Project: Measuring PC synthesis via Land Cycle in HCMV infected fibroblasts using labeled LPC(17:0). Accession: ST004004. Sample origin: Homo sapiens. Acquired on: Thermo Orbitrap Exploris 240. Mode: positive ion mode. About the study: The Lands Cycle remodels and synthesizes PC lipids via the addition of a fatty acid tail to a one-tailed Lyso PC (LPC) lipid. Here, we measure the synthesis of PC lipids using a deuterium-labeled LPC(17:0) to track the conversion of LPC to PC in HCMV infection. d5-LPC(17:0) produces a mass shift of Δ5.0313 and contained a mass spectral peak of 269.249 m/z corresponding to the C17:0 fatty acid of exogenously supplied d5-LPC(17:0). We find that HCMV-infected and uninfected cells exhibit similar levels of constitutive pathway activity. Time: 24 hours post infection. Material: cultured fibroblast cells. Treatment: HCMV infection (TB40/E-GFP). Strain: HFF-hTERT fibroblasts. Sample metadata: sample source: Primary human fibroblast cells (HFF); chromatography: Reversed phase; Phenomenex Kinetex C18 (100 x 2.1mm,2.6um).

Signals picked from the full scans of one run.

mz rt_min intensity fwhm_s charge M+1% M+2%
327.078 26.59 6.9e4 20 - - -
562.410 26.59 6.3e4 14 - - -
309.206 26.59 6.1e4 16 - - -
804.488 26.59 6.1e4 12 - - -
453.225 26.60 7.5e4 81 - - -
478.316 26.62 3.6e5 16 1 39 -
526.316 26.62 1.9e5 17 - - -
616.463 26.62 1.6e5 16 1 32 -
502.353 26.62 8.9e4 32 - - -
550.353 26.62 8.4e4 12 - - -
704.515 26.62 7.5e4 10 - - -
448.269 26.62 6.3e4 26 - - -
514.395 26.62 5.8e4 16 - - -
466.259 26.63 1.9e5 24 1 39 -
483.272 26.63 1.8e5 18 - - -
572.437 26.63 1.7e5 17 1 30 -
528.410 26.63 1.5e5 19 1 28 -
471.214 26.63 1.4e5 12 1 34 -
660.489 26.63 1.2e5 12 - - -
718.530 26.63 6.8e4 14 - - -
531.272 26.64 8.8e4 19 1 39 -
574.316 26.64 8.0e4 16 - - -
299.062 26.64 7.0e4 23 - - -
396.332 26.64 6.4e4 18 - - -
484.384 26.66 1.3e5 12 1 26 -
527.320 26.66 6.6e4 14 - - -
543.430 26.66 6.5e4 13 - - -
209.117 26.67 3.0e5 29 1 18 -
586.452 26.67 1.8e5 15 1 31 -
674.504 26.67 1.2e5 16 1 38 -
440.358 26.67 9.1e4 16 - - -
630.478 26.68 1.7e5 14 1 31 -
399.251 26.68 1.3e5 13 - - -
512.415 26.68 7.9e4 17 - - -
642.342 26.70 1.2e5 17 1 55 -
707.355 26.70 6.1e4 12 - - -
688.520 26.70 6.1e4 12 - - -
542.426 26.71 1.6e5 18 - - -
498.400 26.71 1.4e5 14 1 32 -
644.494 26.71 6.8e4 10 1 42 -
767.412 26.71 6.2e4 12 - - -
702.399 26.73 1.3e5 15 1 66 -
425.215 26.73 1.1e5 18 1 29 -
414.264 26.73 1.1e5 11 1 23 -
258.270 26.73 9.0e4 10 - - -
702.535 26.73 7.8e4 13 1 36 -
527.435 26.73 6.0e4 12 - - -
403.233 26.74 1.1e5 20 - - -
600.468 26.74 8.8e4 14 1 45 -
556.442 26.74 8.2e4 14 1 35 -
762.457 26.74 7.4e4 11 1 57 -
349.295 26.74 6.2e4 12 - - -
454.374 26.75 1.1e5 16 - - -
504.353 26.75 8.6e4 13 - - -
519.261 26.75 8.1e4 10 - - -
468.389 26.75 7.4e4 17 - - -
490.316 26.75 7.1e4 12 - - -
908.550 26.75 6.0e4 11 1 60 -
497.279 26.77 1.1e5 12 1 44 -
658.510 26.77 1.1e5 15 - - -
864.524 26.77 5.9e4 11 1 74 -
475.297 26.78 1.7e5 12 1 45 -
492.324 26.78 9.1e4 12 - - -
410.348 26.78 8.1e4 17 1 30 -
501.398 26.79 9.1e4 8 - - -
576.417 26.79 5.9e4 10 - - -
358.368 26.81 1.7e5 16 1 31 -
570.457 26.81 1.5e5 15 1 38 -
614.483 26.81 1.4e5 12 1 31 -
526.431 26.82 1.7e5 15 - - -
371.101 26.82 8.8e4 17 - - -
430.389 26.82 8.4e4 12 - - -
500.394 26.84 2.4e5 13 - - -
424.363 26.84 6.0e4 11 - - -
251.047 26.85 9.1e4 21 - - -
672.525 26.85 7.1e4 13 1 66 -
209.117 26.86 2.7e5 25 - - -
482.405 26.88 1.4e5 15 1 30 -
628.499 26.88 9.5e4 14 - - -
660.489 26.88 8.0e4 10 - - -
520.363 26.88 8.0e4 60 - - -
372.347 26.88 6.5e4 9 - - -
228.232 26.88 6.4e4 18 - - -
496.421 26.89 8.4e4 15 - - -
355.070 26.89 6.5e4 19 - - -
584.473 26.90 1.5e5 11 - - -
438.379 26.90 1.3e5 16 - - -
363.157 26.90 8.4e4 86 - - -
258.270 26.92 1.8e5 18 - - -
540.447 26.92 1.2e5 15 1 33 -
396.347 26.92 6.4e4 12 - - -
622.515 26.93 1.2e5 7 1 47 -
282.279 26.93 1.0e5 20 - - -
286.301 26.93 5.7e4 12 - - -
278.245 26.97 4.7e5 20 - - -
452.394 26.97 8.6e4 14 1 29 -
628.194 26.97 6.1e4 5 - - -
381.167 26.99 1.9e5 72 - - -
313.274 26.99 1.8e5 16 - - -
257.261 26.99 6.5e4 21 - - -
790.558 27.00 8.2e4 58 - - -
490.228 27.00 7.6e4 51 - - -
615.455 27.00 6.3e4 8 - - -
270.279 27.01 8.4e4 17 - - -
279.249 27.01 8.0e4 19 - - -
353.266 27.03 2.0e5 16 - - -
511.520 27.03 1.7e5 16 1 38 -
539.551 27.03 9.0e4 17 1 52 -
419.243 27.03 8.3e4 86 - - -
380.352 27.04 1.3e5 14 1 25 -
398.363 27.05 4.8e5 16 1 26 -
420.345 27.05 1.5e5 13 1 25 -
286.301 27.05 1.3e5 7 - - -
394.222 27.11 3.9e5 91 1 24 -
702.213 27.12 1.1e5 5 1 52 36
377.215 27.14 1.0e5 85 - - -
286.301 27.18 2.5e5 7 - - -
306.277 27.19 5.0e5 15 - - -
483.347 27.19 1.5e5 13 1 51 -
567.582 27.19 1.2e5 12 1 40 -
341.305 27.21 2.5e5 12 - - -
359.316 27.21 1.5e5 11 1 23 -
397.331 27.23 1.3e5 49 1 22 -
307.280 27.23 1.1e5 13 - - -
670.598 27.23 6.5e4 28 1 48 -
381.297 27.25 3.9e5 12 1 23 -
437.273 27.25 9.8e4 84 1 20 -
342.308 27.26 5.9e4 12 - - -
310.310 27.29 7.4e4 18 - - -
427.173 27.29 7.0e4 65 - - -
776.231 27.32 1.2e5 4 1 51 42
614.535 27.32 9.2e4 52 - - -
399.178 27.33 4.6e5 86 - - -
441.225 27.33 3.3e5 86 - - -
425.174 27.40 6.6e4 60 - - -
442.228 27.41 1.0e5 63 - - -
568.363 27.43 7.7e4 44 - - -
906.258 27.43 5.9e4 25 - - -
464.373 27.44 2.4e5 16 - - -
798.587 27.44 9.1e4 10 - - -
430.243 27.44 6.3e4 15 - - -
425.362 27.45 8.0e4 12 1 35 -
491.392 27.45 7.4e4 13 - - -
834.237 27.45 7.4e4 39 1 47 39
372.319 27.45 6.3e4 9 - - -
474.379 27.45 6.0e4 15 - - -
803.542 27.47 3.3e5 10 1 58 20
465.355 27.47 8.6e4 7 - - -
760.584 27.47 7.2e4 54 - - -
450.358 27.48 5.8e5 13 1 30 5
376.212 27.48 4.0e5 89 - - -
312.326 27.48 2.8e5 11 1 27 -
429.240 27.48 2.3e5 14 - - -
435.322 27.48 1.7e5 14 1 31 -
558.473 27.48 1.3e5 51 1 35 -
687.199 27.48 9.9e4 27 - - -
465.377 27.48 7.1e4 14 - - -
279.159 27.49 5.3e5 15 1 17 -
436.269 27.49 3.2e5 90 - - -
371.316 27.49 2.3e5 12 - - -
490.389 27.49 2.1e5 13 - - -
472.436 27.49 8.4e4 11 1 24 -
261.148 27.49 7.3e4 15 - - -
563.428 27.52 7.2e4 23 1 35 -
530.441 27.53 1.3e5 47 - - -
934.639 27.53 1.1e5 6 1 86 -
422.217 27.53 8.0e4 55 - - -
642.566 27.53 7.9e4 41 - - -
400.181 27.55 1.1e5 75 - - -
850.250 27.55 7.6e4 4 1 79 54
439.462 27.56 1.3e5 9 1 38 -
321.315 27.56 1.1e5 9 1 29 -
360.324 27.58 3.1e5 8 1 20 -
209.117 27.58 2.7e5 21 - - -
546.488 27.58 7.8e4 7 - - -
489.313 27.59 2.9e5 8 1 32 9
367.376 27.66 9.4e4 9 - - -
442.301 27.67 6.0e4 14 - - -
366.373 27.70 3.4e5 9 - - -
520.436 27.70 2.4e5 12 1 39 -
419.316 27.71 4.0e5 14 1 30 5
441.298 27.71 2.1e5 16 - - -
535.397 27.71 6.9e4 40 1 48 -
502.410 27.77 5.5e5 10 1 26 5
586.504 27.77 2.9e5 11 1 36 8
507.366 27.77 2.5e5 11 1 34 6
369.300 27.77 1.8e5 16 - - -
341.269 27.78 1.3e5 11 1 18 -
209.117 28.63 5.9e4 6 - - -
